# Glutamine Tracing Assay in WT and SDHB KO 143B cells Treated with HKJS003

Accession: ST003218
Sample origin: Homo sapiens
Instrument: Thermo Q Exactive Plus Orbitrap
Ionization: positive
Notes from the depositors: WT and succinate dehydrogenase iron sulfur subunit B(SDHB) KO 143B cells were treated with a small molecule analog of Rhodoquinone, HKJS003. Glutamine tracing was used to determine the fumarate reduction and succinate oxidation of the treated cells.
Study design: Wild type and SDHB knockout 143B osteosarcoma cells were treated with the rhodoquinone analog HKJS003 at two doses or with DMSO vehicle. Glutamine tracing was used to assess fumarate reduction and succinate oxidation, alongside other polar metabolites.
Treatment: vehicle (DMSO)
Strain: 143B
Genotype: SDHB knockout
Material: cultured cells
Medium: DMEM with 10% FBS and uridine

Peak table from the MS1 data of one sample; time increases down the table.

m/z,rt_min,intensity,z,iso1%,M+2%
214.067,7.84,3.3e5,-,-,-
308.115,7.84,2.2e5,-,-,-
338.182,7.84,2.2e5,-,-,-
112.112,7.84,1.6e5,-,-,-
190.108,7.84,1.2e5,-,-,-
373.208,7.84,9.9e4,-,-,-
261.093,7.84,9.8e4,-,-,-
474.256,7.84,8.4e4,-,-,-
570.458,7.84,7.2e4,-,-,-
230.046,7.84,6.1e4,-,-,-
330.929,7.84,6.0e4,-,-,-
177.087,7.84,5.5e4,-,-,-
532.440,7.84,4.5e4,-,-,-
97.077,7.86,4.4e5,-,-,-
84.045,7.86,4.2e5,-,-,-
142.048,7.86,3.6e5,-,-,-
146.081,7.86,3.6e5,-,-,-
125.071,7.86,3.6e5,-,-,-
196.064,7.86,3.0e5,-,-,-
401.214,7.86,2.9e5,-,-,-
198.043,7.86,2.4e5,-,-,-
121.063,7.86,2.4e5,-,-,-
98.061,7.86,2.3e5,-,-,-
330.097,7.86,2.3e5,-,-,-
414.102,7.86,2.2e5,1,37,-
251.017,7.86,2.1e5,-,-,-
194.085,7.86,1.6e5,-,-,-
140.986,7.86,1.4e5,-,-,-
310.176,7.86,1.3e5,-,-,-
180.062,7.86,1.3e5,-,-,-
143.082,7.86,1.3e5,-,-,-
139.988,7.86,1.3e5,-,-,-
295.044,7.86,1.2e5,-,-,-
206.991,7.86,1.1e5,-,-,-
220.118,7.86,8.6e4,-,-,-
216.008,7.86,8.6e4,-,-,-
85.029,7.86,6.6e4,-,-,-
138.091,7.86,6.3e4,-,-,-
318.023,7.86,6.3e4,-,-,-
158.165,7.86,5.3e4,-,-,-
171.138,7.86,5.1e4,-,-,-
666.132,7.88,4.9e5,1,29,-
229.118,7.88,3.4e5,-,-,-
219.134,7.88,3.1e5,-,-,-
161.092,7.88,2.9e5,-,-,-
375.199,7.88,1.8e5,-,-,-
436.084,7.88,1.7e5,-,-,-
351.069,7.88,1.5e5,-,-,-
114.111,7.88,1.4e5,-,-,-
179.037,7.88,1.2e5,-,-,-
317.182,7.88,1.2e5,-,-,-
93.045,7.88,1.2e5,-,-,-
171.096,7.88,1.2e5,-,-,-
139.018,7.88,1.1e5,-,-,-
143.154,7.88,1.1e5,-,-,-
385.004,7.88,9.8e4,-,-,-
430.230,7.88,9.2e4,-,-,-
217.067,7.88,7.6e4,-,-,-
488.179,7.88,6.4e4,-,-,-
263.081,7.88,6.3e4,-,-,-
214.012,7.91,2.9e5,-,-,-
178.059,7.91,2.4e5,-,-,-
309.129,7.91,2.3e5,-,-,-
157.074,7.91,2.1e5,-,-,-
142.134,7.91,7.3e4,-,-,-
468.141,7.93,4.4e5,-,-,-
258.091,7.93,3.4e5,-,-,-
385.154,7.93,2.5e5,-,-,-
138.066,7.93,2.2e5,-,-,-
399.138,7.93,2.0e5,-,-,-
112.087,7.93,1.5e5,-,-,-
99.056,7.93,9.6e4,-,-,-
491.180,7.95,4.3e5,-,-,-
421.132,7.95,2.1e5,-,-,-
164.092,7.95,1.8e5,-,-,-
537.697,7.98,4.3e5,-,-,-
164.067,7.98,2.9e5,-,-,-
129.139,7.98,1.9e5,-,-,-
545.182,7.98,1.5e5,-,-,-
165.051,7.98,1.2e5,-,-,-
107.061,7.98,1.1e5,-,-,-
75.058,8.00,3.8e5,-,-,-
71.073,8.03,2.7e5,-,-,-
530.191,8.03,1.4e5,-,-,-
98.985,8.05,3.3e5,-,-,-
240.100,8.05,3.0e5,-,-,-
166.026,8.05,2.2e5,-,-,-
184.181,8.07,3.9e5,-,-,-
140.011,8.07,1.9e5,-,-,-
71.072,8.07,1.4e5,-,-,-
98.983,8.10,2.9e5,-,-,-
130.070,8.10,1.7e5,-,-,-
447.163,8.12,2.8e5,-,-,-
258.084,8.14,4.8e5,-,-,-
469.198,8.14,3.6e5,-,-,-
445.163,8.14,2.8e5,-,-,-
140.126,8.14,1.9e5,-,-,-
182.165,8.17,3.3e5,-,-,-
230.096,8.17,1.8e5,-,-,-
348.070,8.19,3.5e5,-,-,-
157.134,8.19,3.0e5,-,-,-
217.083,8.21,2.3e5,-,-,-
338.122,8.21,2.3e5,-,-,-
102.128,8.24,2.8e5,-,-,-
155.090,8.24,2.7e5,-,-,-
85.048,8.24,2.2e5,-,-,-
106.075,8.26,4.3e5,-,-,-
144.138,8.26,4.1e5,-,-,-
363.087,8.26,3.6e5,-,-,-
151.084,8.26,3.3e5,-,-,-
116.107,8.26,2.7e5,-,-,-
75.058,8.29,4.2e5,-,-,-
120.081,8.29,2.6e5,-,-,-
124.087,8.29,2.3e5,-,-,-
124.059,8.29,2.2e5,-,-,-
148.004,8.29,2.1e5,-,-,-
78.035,8.29,2.0e5,-,-,-
101.071,8.31,4.7e5,-,-,-
152.087,8.31,4.4e5,-,-,-
90.063,8.31,3.9e5,-,-,-
686.099,8.31,3.2e5,-,-,-
114.111,8.31,1.8e5,-,-,-
128.018,8.33,4.8e5,-,-,-
91.060,8.33,4.0e5,-,-,-
365.175,8.33,4.0e5,-,-,-
112.071,8.33,4.0e5,-,-,-
100.030,8.33,3.3e5,-,-,-
133.099,8.33,2.9e5,-,-,-
162.080,8.33,2.8e5,-,-,-
667.108,8.33,2.7e5,-,-,-
106.082,8.33,2.5e5,-,-,-
332.562,8.36,4.6e5,-,-,-
166.086,8.36,4.1e5,-,-,-
70.066,8.36,2.9e5,-,-,-
111.056,8.36,2.5e5,-,-,-
129.139,8.36,2.5e5,-,-,-
112.112,8.36,1.8e5,-,-,-
272.172,8.38,4.9e5,-,-,-
154.060,8.38,3.9e5,-,-,-
154.147,8.38,3.3e5,-,-,-
286.151,8.38,3.2e5,-,-,-
179.094,8.38,2.8e5,-,-,-
262.129,8.38,2.7e5,-,-,-
90.063,8.38,2.1e5,-,-,-
158.046,8.40,3.9e5,-,-,-
136.041,8.40,3.3e5,-,-,-
169.986,8.40,2.6e5,-,-,-
329.137,8.40,2.6e5,-,-,-
192.043,8.43,4.8e5,-,-,-
139.068,8.43,3.9e5,-,-,-
232.065,8.43,2.4e5,-,-,-
329.149,8.43,1.4e5,-,-,-
112.076,8.43,1.2e5,-,-,-
133.106,8.43,1.1e5,-,-,-
372.319,8.43,1.1e5,-,-,-
138.071,8.45,4.1e5,-,-,-
135.055,8.45,3.8e5,-,-,-
365.105,8.45,3.2e5,-,-,-
191.068,8.45,2.9e5,-,-,-
280.092,8.45,2.6e5,-,-,-
250.051,8.45,2.3e5,-,-,-
193.081,8.45,2.1e5,-,-,-
117.066,8.45,2.1e5,-,-,-
175.066,8.45,2.0e5,-,-,-
194.085,8.45,1.9e5,-,-,-
134.045,8.45,1.4e5,-,-,-
345.127,8.45,1.4e5,-,-,-
163.054,8.45,1.3e5,-,-,-
122.085,8.45,1.0e5,-,-,-
246.181,8.47,4.0e5,-,-,-
198.051,8.47,3.7e5,-,-,-
177.078,8.47,2.6e5,-,-,-
172.060,8.47,2.4e5,-,-,-
178.074,8.47,2.3e5,-,-,-
178.059,8.47,2.3e5,-,-,-
217.070,8.47,2.1e5,-,-,-
194.078,8.47,1.7e5,-,-,-
204.134,8.47,1.6e5,-,-,-
233.077,8.47,1.5e5,-,-,-
156.138,8.47,1.3e5,-,-,-
212.212,8.47,1.0e5,-,-,-
99.092,8.47,9.0e4,-,-,-
164.067,8.50,3.3e5,-,-,-
267.098,8.50,2.2e5,-,-,-
329.193,8.50,1.4e5,-,-,-
228.232,8.50,1.2e5,-,-,-
200.184,8.50,1.2e5,-,-,-
117.103,8.50,1.1e5,-,-,-
122.097,8.50,8.9e4,-,-,-
131.082,8.50,8.2e4,-,-,-
159.113,8.50,7.4e4,-,-,-
359.204,8.50,6.3e4,-,-,-
352.061,8.52,3.0e5,-,-,-
276.156,8.52,1.9e5,-,-,-
156.991,8.52,1.5e5,-,-,-
648.188,8.52,1.2e5,-,-,-
72.045,8.52,1.1e5,-,-,-
76.076,8.52,9.5e4,-,-,-
209.033,8.52,5.5e4,-,-,-
157.170,8.55,3.0e5,-,-,-
162.021,8.55,2.5e5,-,-,-
416.373,8.55,2.0e5,-,-,-
298.957,8.55,1.9e5,-,-,-
428.275,8.55,9.9e4,-,-,-
388.342,8.55,9.2e4,-,-,-
124.076,8.55,8.1e4,-,-,-
399.250,8.55,7.7e4,-,-,-
394.352,8.55,7.2e4,-,-,-
241.155,8.55,6.8e4,-,-,-
153.071,8.57,4.5e5,-,-,-
146.980,8.57,2.5e5,-,-,-
332.069,8.57,1.4e5,-,-,-
643.172,8.57,1.3e5,-,-,-
74.099,8.57,1.2e5,-,-,-
362.178,8.57,9.9e4,-,-,-
664.156,8.57,9.1e4,-,-,-
348.044,8.57,8.6e4,-,-,-
109.094,8.57,8.1e4,-,-,-
288.075,8.57,7.7e4,-,-,-
105.063,8.57,6.4e4,-,-,-
620.192,8.59,4.8e5,-,-,-
626.206,8.59,3.1e5,-,-,-
132.056,8.59,2.7e5,-,-,-
155.081,8.59,2.5e5,-,-,-
76.040,8.59,2.2e5,-,-,-
642.174,8.59,1.6e5,-,-,-
338.083,8.59,1.2e5,-,-,-
156.083,8.59,1.1e5,-,-,-
156.150,8.59,1.1e5,-,-,-
142.123,8.59,9.7e4,-,-,-
146.046,8.59,6.4e4,-,-,-
157.083,8.59,5.8e4,-,-,-
87.045,8.62,4.1e5,-,-,-
621.189,8.62,4.1e5,1,47,-
334.079,8.62,3.9e5,-,-,-
615.175,8.62,2.4e5,-,-,-
239.073,8.62,2.1e5,-,-,-
625.207,8.62,1.9e5,-,-,-
616.174,8.62,1.6e5,-,-,-
173.165,8.62,1.4e5,-,-,-
624.199,8.62,1.3e5,-,-,-
116.017,8.62,1.2e5,-,-,-
350.054,8.62,9.2e4,-,-,-
77.022,8.62,8.1e4,-,-,-
158.165,8.62,6.3e4,-,-,-
86.061,8.64,4.6e5,-,-,-
100.076,8.64,4.4e5,-,-,-
101.060,8.64,3.9e5,-,-,-
233.059,8.64,3.9e5,-,-,-
162.022,8.64,3.6e5,-,-,-
157.074,8.64,3.5e5,-,-,-
76.022,8.64,3.3e5,-,-,-
238.076,8.64,3.1e5,-,-,-
102.128,8.64,2.7e5,-,-,-
93.045,8.64,2.2e5,-,-,-
347.043,8.64,2.0e5,-,-,-
391.194,8.64,1.7e5,-,-,-
174.128,8.64,1.6e5,-,-,-
108.084,8.64,1.6e5,-,-,-
525.194,8.64,1.3e5,-,-,-
91.030,8.64,1.2e5,-,-,-
87.092,8.64,1.2e5,-,-,-
89.108,8.64,1.1e5,-,-,-
249.072,8.64,1.1e5,-,-,-
78.276,8.64,1.0e5,-,-,-
170.096,8.64,8.9e4,-,-,-
290.080,8.64,7.9e4,-,-,-
142.032,8.64,7.3e4,-,-,-
359.193,8.64,6.7e4,-,-,-
386.068,8.64,6.7e4,-,-,-
252.108,8.66,1.9e5,-,-,-
88.040,8.66,1.7e5,-,-,-
332.079,8.66,1.5e5,-,-,-
519.179,8.66,1.4e5,-,-,-
523.147,8.66,1.3e5,-,-,-
180.046,8.66,1.2e5,-,-,-
333.177,8.69,4.3e5,-,-,-
118.061,8.69,3.3e5,-,-,-
137.071,8.69,2.6e5,-,-,-
242.077,8.69,2.1e5,-,-,-
76.022,8.69,1.8e5,-,-,-
245.059,8.69,1.3e5,-,-,-
121.088,8.69,1.2e5,-,-,-
528.163,8.69,1.0e5,-,-,-
136.059,8.71,3.2e5,-,-,-
298.097,8.71,2.7e5,-,-,-
104.056,8.71,2.6e5,-,-,-
105.065,8.71,2.5e5,-,-,-
129.085,8.71,2.4e5,-,-,-
195.123,8.71,2.2e5,-,-,-
98.072,8.71,1.5e5,-,-,-
198.085,8.73,4.9e5,-,-,-
103.059,8.73,4.6e5,-,-,-
198.053,8.73,4.4e5,-,-,-
250.093,8.73,4.1e5,-,-,-
519.154,8.73,3.7e5,-,-,-
115.087,8.73,3.1e5,-,-,-
264.047,8.73,2.7e5,-,-,-
496.174,8.73,1.9e5,-,-,-
513.140,8.76,4.9e5,-,-,-
154.069,8.76,4.4e5,-,-,-
421.111,8.76,3.2e5,-,-,-
82.052,8.76,2.7e5,-,-,-
114.055,8.76,2.3e5,-,-,-
106.062,8.76,2.1e5,-,-,-
85.029,8.76,1.6e5,-,-,-
179.126,8.76,1.6e5,-,-,-
491.157,8.78,2.6e5,-,-,-
153.058,8.78,1.6e5,-,-,-
87.100,8.80,2.5e5,-,-,-
381.151,8.80,2.1e5,-,-,-
120.081,8.80,2.1e5,-,-,-
143.154,8.80,1.6e5,-,-,-
198.089,8.83,1.9e5,-,-,-
91.784,8.85,3.2e5,-,-,-
156.042,8.88,3.3e5,-,-,-
578.227,8.90,3.6e5,-,-,-
190.126,8.90,2.4e5,-,-,-
80.973,8.90,1.7e5,-,-,-
395.598,8.90,1.6e5,-,-,-
134.045,8.92,3.4e5,-,-,-
652.728,8.92,3.0e5,-,-,-
138.058,8.92,2.8e5,-,-,-
207.059,8.92,2.3e5,-,-,-
561.195,8.95,3.1e5,-,-,-
139.055,8.95,2.5e5,-,-,-
136.022,8.95,1.5e5,-,-,-
284.053,8.95,1.4e5,-,-,-
136.077,8.97,4.3e5,-,-,-
304.187,8.97,2.9e5,-,-,-
378.124,8.97,2.4e5,-,-,-
211.200,9.02,1.1e5,-,-,-
428.037,9.04,4.8e5,-,-,-
430.031,9.04,9.1e4,-,-,-
130.050,9.06,3.5e5,-,-,-
263.049,9.06,2.2e5,-,-,-
133.099,9.06,2.1e5,-,-,-
184.101,9.06,2.1e5,-,-,-
813.136,9.06,1.8e5,-,-,-
431.028,9.06,1.0e5,-,-,-
131.085,9.06,9.4e4,-,-,-
119.084,9.06,9.4e4,-,-,-
134.064,9.06,7.4e4,-,-,-
97.028,9.09,1.7e5,-,-,-
87.094,9.09,9.3e4,-,-,-
76.040,9.09,7.0e4,-,-,-
213.040,9.11,1.8e5,-,-,-
316.056,9.11,1.1e5,-,-,-
171.145,9.11,8.8e4,-,-,-
259.114,9.11,7.8e4,-,-,-
195.016,9.11,7.2e4,-,-,-
83.050,9.11,5.2e4,-,-,-
89.068,9.11,4.8e4,-,-,-
132.077,9.14,4.1e5,-,-,-
97.029,9.14,3.8e5,-,-,-
819.124,9.14,2.9e5,1,43,-
423.079,9.14,1.8e5,-,-,-
809.012,9.14,1.8e5,-,-,-
616.046,9.14,1.7e5,-,-,-
289.144,9.14,1.6e5,-,-,-
147.076,9.14,1.5e5,-,-,-
140.071,9.14,1.0e5,-,-,-
192.033,9.14,9.8e4,-,-,-
613.094,9.14,9.3e4,-,-,-
91.030,9.14,8.7e4,-,-,-
82.066,9.14,7.8e4,-,-,-
150.059,9.14,6.5e4,-,-,-
150.055,9.14,6.4e4,-,-,-
72.045,9.14,6.2e4,-,-,-
245.113,9.16,4.9e5,-,-,-
387.152,9.16,2.3e5,-,-,-
169.063,9.16,1.6e5,-,-,-
415.122,9.16,1.6e5,-,-,-
264.055,9.16,1.3e5,-,-,-
256.144,9.16,1.1e5,-,-,-
234.025,9.16,1.1e5,-,-,-
255.147,9.16,9.9e4,-,-,-
113.048,9.16,9.7e4,-,-,-
350.327,9.16,7.9e4,-,-,-
156.150,9.16,7.7e4,-,-,-
246.110,9.16,7.2e4,-,-,-
214.099,9.16,5.3e4,-,-,-
127.039,9.18,3.1e5,-,-,-
109.029,9.18,2.9e5,-,-,-
250.130,9.18,2.5e5,-,-,-
251.127,9.18,2.3e5,-,-,-
325.056,9.18,2.2e5,-,-,-
108.045,9.18,2.0e5,-,-,-
572.068,9.18,1.5e5,-,-,-
170.058,9.18,1.2e5,-,-,-
450.067,9.18,9.3e4,-,-,-
81.034,9.18,8.0e4,-,-,-
83.086,9.18,7.7e4,-,-,-
324.059,9.18,7.4e4,-,-,-
325.043,9.18,6.7e4,-,-,-
152.074,9.18,6.5e4,-,-,-
248.123,9.18,5.0e4,-,-,-
136.112,9.18,4.6e4,-,-,-
257.141,9.18,4.5e4,-,-,-
108.081,9.18,4.2e4,-,-,-
